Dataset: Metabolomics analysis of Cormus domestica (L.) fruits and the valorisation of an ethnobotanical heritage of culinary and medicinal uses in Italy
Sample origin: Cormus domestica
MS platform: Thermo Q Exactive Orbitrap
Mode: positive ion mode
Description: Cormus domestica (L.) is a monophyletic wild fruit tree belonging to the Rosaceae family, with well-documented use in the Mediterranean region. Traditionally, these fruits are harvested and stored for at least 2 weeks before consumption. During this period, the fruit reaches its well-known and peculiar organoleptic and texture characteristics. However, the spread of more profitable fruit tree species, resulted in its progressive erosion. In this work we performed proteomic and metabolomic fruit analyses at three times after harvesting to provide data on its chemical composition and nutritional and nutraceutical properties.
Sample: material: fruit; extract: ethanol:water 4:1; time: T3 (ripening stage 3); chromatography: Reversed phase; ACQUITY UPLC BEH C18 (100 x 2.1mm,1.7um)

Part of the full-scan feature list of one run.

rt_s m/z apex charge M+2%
23 105.0032 6.9e7 - -
24 119.0188 6.1e8 1 15
24 102.9702 2.3e8 1 1
24 86.9926 1.2e8 1 13
24 137.0293 6.2e7 1 15
24 134.0352 4.2e7 1 4
24 151.0449 3.4e7 1 14
24 91.0239 1.2e7 1 18
24 158.0122 9.6e6 - -
24 133.0344 3.3e8 1 14
24 116.9858 3.0e8 1 1
24 105.0032 2.8e8 1 15
24 101.0083 2.3e8 1 14
24 84.9596 2.0e8 1 1
24 134.9963 1.4e8 1 1
24 120.9807 1.2e8 1 1
24 128.0191 1.1e8 1 13
24 120.0196 8.2e7 1 3
24 147.0136 7.6e7 1 65
24 142.0348 7.5e7 1 14
24 148.9756 7.3e7 1 1
24 132.9980 7.1e7 1 2
24 130.9650 7.0e7 1 1
24 232.9990 5.2e7 1 26
24 125.9861 5.1e7 1 -
24 110.0086 5.1e7 1 15
24 162.9911 4.2e7 1 2
24 216.9504 4.1e7 1 14
24 218.9834 4.1e7 1 27
24 123.0136 3.4e7 1 20
24 165.0242 2.9e7 1 21
24 102.0090 2.8e7 1 3
24 230.9660 2.6e7 1 13
24 151.0085 2.6e7 1 35
24 143.9966 2.1e7 1 -
24 234.9609 1.9e7 1 15
24 114.9875 1.6e7 1 14
24 247.0148 1.5e7 - -
24 248.9765 1.4e7 1 15
24 129.0199 1.3e7 1 -
24 232.9279 1.1e7 1 -
24 200.9728 1.1e7 1 31
24 214.9883 1.1e7 - -
24 148.0144 1.1e7 1 16
24 166.9862 1.0e7 - -
24 214.9172 9.0e6 - -
24 138.0301 8.8e6 1 -
24 133.9988 8.5e6 - -
26 320.8660 2.3e7 1 34
26 236.9046 1.1e7 1 26
26 336.8434 1.1e7 - -
26 122.9243 2.9e8 1 15
26 290.8471 2.4e8 1 28
26 206.8858 1.3e8 1 21
26 458.7696 4.3e7 1 41
26 542.7310 4.2e7 1 52
26 374.8083 2.5e7 1 37
26 274.8731 2.1e7 1 21
26 626.6921 8.9e6 - -
27 104.1068 6.9e8 1 -
27 105.1102 3.7e7 1 -
27 174.8957 2.7e7 - -
27 212.8515 2.1e7 - -
27 134.0443 1.4e7 1 -
27 221.0419 2.0e9 1 7
27 219.0264 1.9e9 1 8
27 279.0474 4.6e7 1 7
27 249.0368 3.8e7 1 6
27 156.0419 2.3e7 - -
27 201.0157 1.6e7 1 6
28 381.0790 2.0e8 1 5
28 383.0946 8.4e7 1 6
28 118.0860 3.8e7 - -
28 109.0283 3.0e7 - -
28 543.1316 2.2e7 1 -
28 115.0388 2.2e7 - -
28 103.0388 1.6e7 - -
28 90.0548 9.4e6 - -
28 130.0497 3.1e7 1 -
28 525.1211 1.8e7 1 -
28 86.0315 9.2e6 - -
28 127.0388 3.5e8 - -
28 148.0602 8.7e7 1 -
28 166.0530 7.5e7 1 5
28 363.0683 5.0e7 1 7
28 146.0809 3.0e7 1 5
28 120.0653 1.6e7 - -
28 345.1387 1.4e7 1 -
28 309.1177 1.2e7 1 -
28 487.1652 1.0e7 1 -
28 285.1177 9.3e6 - -
29 165.0756 1.9e8 - -
29 147.0650 1.4e8 - -
29 204.0864 1.1e8 1 1
29 289.0915 8.9e7 1 2
29 271.0809 5.4e7 1 -
29 307.1020 3.1e7 1 -
29 247.0809 2.8e7 1 -
29 229.0703 2.7e7 1 -
29 138.0547 2.3e7 1 -
29 259.0809 1.8e7 1 -
29 199.0597 1.4e7 1 -
29 241.0701 1.2e7 1 -
29 423.0892 1.2e7 1 -
29 211.0597 9.2e6 - -
29 181.0492 8.9e6 - -
29 507.1915 8.7e6 1 -
29 183.0861 7.2e8 1 1
29 325.1129 4.7e8 1 2
29 129.0544 2.2e8 1 1
29 163.0598 9.3e7 1 4
29 342.1391 3.6e7 1 -
29 253.0703 2.3e7 1 -
29 223.0597 2.0e7 1 -
29 134.0809 9.7e6 - -
29 255.0971 9.6e6 - -
29 117.0737 4.4e7 1 -
29 335.0371 4.1e7 1 7
29 160.0965 1.8e7 - -
29 222.0968 1.3e7 1 -
29 70.0649 1.1e7 - -
29 244.0925 1.1e7 - -
29 112.0503 1.0e7 - -
29 186.0758 9.0e6 - -
29 256.0812 9.0e6 - -
30 85.0283 2.8e8 1 1
30 268.1037 8.6e7 1 -
30 279.0707 5.4e7 1 -
30 117.0544 5.2e7 1 -
30 109.0283 5.0e7 1 -
30 229.1543 4.4e7 1 -
30 103.0388 2.4e7 1 -
30 83.0490 2.3e7 - -
30 136.0615 1.9e7 - -
30 170.0808 1.8e7 1 -
30 281.0864 1.5e7 1 -
30 241.1542 1.5e7 1 -
30 263.0759 1.2e7 1 -
30 206.1020 1.2e7 - -
30 101.0595 9.5e6 - -
30 205.1180 9.3e6 - -
30 146.0921 9.2e6 - -
30 145.0493 3.4e8 1 1
30 128.0704 6.1e7 1 -
30 193.0704 1.5e7 - -
30 166.0788 1.3e7 1 -
30 101.0232 9.9e6 - -
30 85.0283 3.3e8 1 1
30 97.0283 1.8e8 1 -
30 111.0439 1.0e8 - -
30 99.0439 1.0e8 1 -
30 115.0388 3.6e7 1 -
30 174.0758 2.2e7 1 -
30 130.0860 2.2e7 1 -
30 87.0439 2.0e7 - -
30 81.0333 1.6e7 - -
30 261.0367 1.6e7 - -
30 188.0914 1.2e7 1 -
31 127.0388 4.7e8 1 1
31 159.0649 2.8e7 1 3
31 347.0943 1.4e7 1 -
31 133.0493 1.2e7 - -
31 365.1050 8.3e7 1 3
31 98.9840 4.6e7 - -
31 367.1206 2.0e7 1 -
31 141.0543 1.3e7 1 -
31 203.0524 7.4e8 1 1
31 205.0681 4.2e8 1 1
31 118.0861 1.1e8 1 -
31 360.1495 3.1e7 1 -
31 226.1281 2.1e7 1 -
31 298.1493 1.3e7 1 -
31 179.0547 1.1e7 - -
31 113.0231 9.3e6 - -
32 97.0283 1.4e8 - -
32 180.0864 1.2e8 1 -
32 383.1155 3.1e7 1 -
32 233.0627 1.3e7 1 -
32 161.0442 1.1e7 - -
32 143.0337 1.1e7 - -
32 85.0283 2.8e8 - -
32 198.0970 1.0e8 1 -
32 321.0788 1.1e7 1 -
32 133.0493 9.4e6 1 -
32 319.0633 5.0e7 1 2
33 314.1079 2.8e7 1 -
34 157.0106 1.5e8 1 -
34 217.0679 1.5e7 1 -
35 89.0231 1.5e7 - -
35 215.0522 1.5e7 1 -
35 210.0969 1.2e7 1 -
40 85.0283 6.2e7 - -
40 229.1544 8.7e6 1 -
42 215.0161 8.0e7 1 1
42 210.0607 2.8e7 1 2
42 129.0181 2.2e7 1 -
42 139.0024 1.3e7 1 -
42 147.0286 1.2e7 1 -
42 175.0235 1.0e7 1 -
45 85.0283 4.6e7 - -
48 85.0283 3.8e7 - -
50 85.0283 3.4e7 - -
55 268.1041 2.0e7 1 1
56 171.0263 2.7e7 1 -
56 132.1018 2.8e7 - -
58 132.1018 4.3e7 - -
61 132.1018 4.6e7 - -
63 122.0963 2.2e7 - -
63 132.1017 9.3e7 1 -
63 86.0963 1.1e7 1 -
64 85.0283 2.7e7 - -
68 315.1049 1.8e7 1 2
68 131.0702 1.1e7 1 -
69 85.0283 2.3e7 - -
70 145.0494 2.2e7 - -
73 145.0494 2.3e7 - -
74 127.0389 3.5e7 - -
75 145.0494 2.3e7 - -
76 127.0389 3.5e7 - -
76 85.0283 2.3e7 - -
78 275.1100 1.1e7 1 2
79 85.0283 2.0e7 - -
81 122.0963 2.2e7 - -
81 131.0338 1.5e7 1 -
84 127.0389 3.3e7 - -
84 145.0494 2.1e7 - -
85 122.0963 3.2e7 - -
85 273.0581 1.7e7 - -
86 145.0494 2.1e7 - -
86 122.0963 3.3e7 - -
87 85.0283 2.0e7 - -
88 127.0389 3.0e7 - -
90 85.0283 1.9e7 - -
93 122.0963 7.4e7 1 -
98 85.0283 1.8e7 - -
101 85.0283 1.7e7 - -
116 166.0862 2.4e7 1 -
123 145.0494 1.7e7 - -
134 127.0389 2.3e7 - -
167 163.0388 3.1e7 - -
168 152.1069 1.0e7 1 -
169 163.0388 1.1e8 - -
173 163.0388 9.5e7 - -
174 163.0388 1.5e8 - -
175 195.0651 1.5e7 1 -
175 163.0388 1.6e8 1 1
175 355.1024 1.3e8 1 3
175 377.0844 4.0e7 1 3
187 181.0834 1.7e7 1 -
187 116.9858 9.0e6 - -
190 209.0784 2.3e7 1 -
190 169.0859 1.8e7 1 -
191 116.9858 9.1e6 - -
191 163.9765 8.9e6 1 -
192 205.0972 4.0e7 1 1
192 188.0706 2.1e7 1 -
197 116.9858 9.8e6 - -
199 155.1542 1.7e7 1 -
199 197.0784 1.7e7 1 -
200 127.1116 9.6e6 1 -
202 185.1148 3.8e7 1 -
202 145.1222 1.2e7 1 -
202 116.9858 1.0e7 - -
202 109.1011 1.0e7 1 -
205 114.0913 1.4e7 1 -
213 116.9858 1.1e7 - -
216 232.1543 1.0e7 1 -
216 169.0858 1.9e7 1 -
216 204.1230 9.2e6 1 -
217 209.0784 3.0e7 1 -
217 337.1256 9.6e6 1 2
218 116.9858 1.1e7 - -
219 195.0627 1.4e7 1 -
222 169.0494 4.1e7 1 1
222 353.0842 1.7e7 1 3
222 130.1590 2.5e7 - -
223 116.9858 1.2e7 - -
224 130.1589 3.5e7 1 -
226 116.9858 1.1e7 - -
226 355.1023 1.1e7 1 3
228 116.9858 1.1e7 - -
229 167.0702 2.1e7 1 -
229 351.1049 1.1e7 1 2
232 197.0784 4.2e7 1 1
232 99.0440 8.7e6 1 -
233 116.9858 1.2e7 - -
233 211.0939 8.8e6 1 -
235 116.9858 1.3e7 - -
236 267.1203 1.5e7 1 -
236 116.9858 1.3e7 - -
236 138.0912 2.7e7 1 -
238 163.0388 2.2e7 1 -
238 355.1023 1.4e7 1 3
238 116.9858 1.2e7 - -
238 377.0841 1.0e7 1 3
241 116.9858 1.3e7 - -
241 267.1203 1.6e7 1 1
244 116.9858 1.3e7 - -
246 116.9858 1.3e7 - -
248 169.0858 2.1e7 1 -
249 116.9858 1.4e7 - -
250 191.0678 2.4e7 1 -
250 109.0647 9.8e6 1 -
251 267.1203 2.1e7 1 1
252 193.0835 4.1e7 1 -
252 111.0804 1.9e7 1 -
252 153.0909 1.0e7 1 -
252 171.1017 8.7e6 1 -
253 163.0388 1.9e7 1 -
254 211.0940 1.6e7 1 -
255 291.0862 9.6e6 1 -
255 227.1253 2.5e7 1 -
259 289.0706 1.0e7 1 -
259 193.0835 3.0e7 1 -
259 111.0804 1.0e7 1 -
262 227.1252 1.5e7 1 -
262 295.1152 1.3e7 1 -
263 441.1730 1.7e7 1 4
264 116.9858 1.4e7 - -
265 267.1204 2.6e7 1 1
267 269.1359 9.7e6 1 -
268 425.1417 2.0e7 1 3
268 227.1252 9.5e6 1 -
270 116.9858 1.5e7 - -
272 116.9858 1.6e7 - -
273 271.1153 2.3e7 1 1
275 283.1152 1.4e7 1 -
275 210.1349 1.7e7 1 4
278 269.1358 1.0e7 1 -
279 207.1379 1.3e7 1 -
279 409.1830 9.0e6 1 -
279 227.1253 4.2e7 1 -
280 271.1152 2.5e7 1 1
280 283.1151 1.0e7 1 -
283 116.9858 1.6e7 - -
287 116.9858 1.6e7 - -
287 375.1987 1.2e7 1 2
289 169.0858 1.3e7 1 -
289 283.1152 1.3e7 1 -
289 209.0783 8.6e6 1 -
292 116.9858 1.7e7 - -
293 251.1253 1.7e7 1 -
293 116.9858 1.7e7 - -
298 237.1573 4.0e7 1 1
298 215.1754 3.5e7 1 1
298 116.9858 1.8e7 - -
299 271.1151 2.3e7 1 1
301 279.1201 8.8e6 1 -
303 116.9858 1.7e7 - -
303 371.1675 2.3e7 1 3
306 439.1571 9.7e6 1 4
306 241.0681 5.7e7 1 1
306 159.0651 2.8e7 1 1
307 236.1128 2.1e7 1 -
307 116.9858 1.8e7 - -
307 213.1459 9.1e6 1 -
310 271.1151 1.8e7 1 1
311 116.9858 1.8e7 - -
313 116.9858 1.7e7 - -
313 369.1518 1.4e7 1 2
315 329.1569 1.6e7 1 2
316 267.1201 1.0e7 1 -
317 116.9858 1.9e7 - -
322 475.3256 9.8e7 1 4
322 453.3436 4.2e7 1 4
322 237.1095 1.0e7 1 -
323 116.9858 2.0e7 - -
325 116.9858 2.0e7 - -
327 329.1569 9.3e6 1 -
327 116.9858 2.1e7 - -
328 251.1253 1.3e7 1 -
330 465.1029 3.9e7 1 5
330 487.0847 3.3e7 1 5
331 237.1096 1.5e7 1 -
333 611.1615 7.6e7 1 7
333 633.1426 3.7e7 1 8
333 303.0497 1.4e7 1 -
334 371.1674 8.7e6 1 -
335 355.1727 2.5e7 1 2
336 116.9858 2.0e7 - -
337 116.9858 2.1e7 - -
339 209.1147 2.8e7 1 -
340 167.1041 5.4e7 1 -
340 109.1011 3.6e7 1 -
340 329.1569 1.5e7 1 2
340 127.1116 9.2e6 1 -
341 265.1521 8.8e6 1 -
341 116.9858 2.1e7 - -
345 350.2413 2.0e7 1 2
346 328.2593 1.0e7 1 -
346 295.1515 1.0e7 1 -
346 116.9858 2.1e7 - -
347 195.0991 1.9e7 1 -
347 239.1252 1.6e7 1 -
347 349.2647 1.7e7 2 -
351 116.9858 2.2e7 - -
352 185.1147 2.0e7 1 -
352 116.9858 2.2e7 - -
354 588.4100 1.4e8 1 6
354 566.4280 8.1e7 1 6
